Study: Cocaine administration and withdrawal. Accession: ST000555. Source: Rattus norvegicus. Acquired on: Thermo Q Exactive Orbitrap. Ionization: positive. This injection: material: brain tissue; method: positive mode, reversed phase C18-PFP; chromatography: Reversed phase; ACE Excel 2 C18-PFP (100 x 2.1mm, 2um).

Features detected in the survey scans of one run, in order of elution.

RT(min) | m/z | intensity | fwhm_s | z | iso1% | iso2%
1.29 | 352.8 | 2.7e4 | 2 | - | - | -
1.30 | 148.1 | 6.6e4 | 3 | - | - | -
1.30 | 146.2 | 4.1e4 | 18 | - | - | -
1.30 | 213.0 | 4.1e4 | 9 | - | - | -
1.30 | 325.0 | 2.7e4 | 3 | - | - | -
1.30 | 290.1 | 2.7e4 | 3 | - | - | -
1.31 | 157.2 | 4.4e4 | 3 | - | - | -
1.31 | 222.2 | 4.4e4 | 6 | - | - | -
1.31 | 161.3 | 3.9e4 | 5 | - | - | -
1.31 | 314.9 | 4.9e4 | 2 | - | - | -
1.31 | 193.2 | 4.4e4 | 3 | - | - | -
1.32 | 189.2 | 3.9e4 | 3 | - | - | -
1.32 | 329.3 | 2.6e4 | 3 | - | - | -
1.33 | 371.0 | 9.6e4 | 2 | 1 | 30 | -
1.33 | 428.7 | 6.6e4 | 2 | - | - | -
1.33 | 487.7 | 6.1e4 | 2 | - | - | -
1.33 | 672.3 | 5.8e4 | 2 | - | - | -
1.33 | 330.1 | 3.7e4 | 3 | - | - | -
1.33 | 749.4 | 3.5e4 | 2 | 1 | 36 | -
1.33 | 240.2 | 3.4e4 | 5 | - | - | -
1.33 | 269.2 | 3.3e4 | 3 | - | - | -
1.33 | 261.8 | 9.8e4 | 2 | 1 | 19 | -
1.33 | 425.6 | 7.5e4 | 3 | 1 | 22 | -
1.34 | 206.2 | 4.9e4 | 3 | - | - | -
1.34 | 203.1 | 3.1e4 | 3 | - | - | -
1.34 | 207.1 | 2.7e4 | 5 | - | - | -
1.35 | 278.1 | 7.6e4 | 2 | - | - | -
1.36 | 361.1 | 1.0e5 | 2 | 1 | 23 | 17
1.36 | 95.5 | 5.5e4 | 10 | - | - | -
1.36 | 400.0 | 4.6e4 | 2 | - | - | -
1.36 | 220.8 | 4.1e4 | 2 | - | - | -
1.36 | 98.0 | 2.7e4 | 10 | - | - | -
1.36 | 255.5 | 1.0e5 | 2 | - | - | -
1.36 | 197.1 | 7.4e4 | 4 | - | - | -
1.36 | 510.1 | 4.7e4 | 2 | 1 | 37 | 16
1.36 | 349.0 | 4.7e4 | 5 | 1 | 22 | -
1.36 | 314.2 | 3.3e4 | 2 | - | - | -
1.36 | 232.1 | 2.7e4 | 2 | - | - | -
1.37 | 180.2 | 6.6e4 | 6 | - | - | -
1.37 | 383.1 | 5.7e4 | 2 | 1 | 30 | -
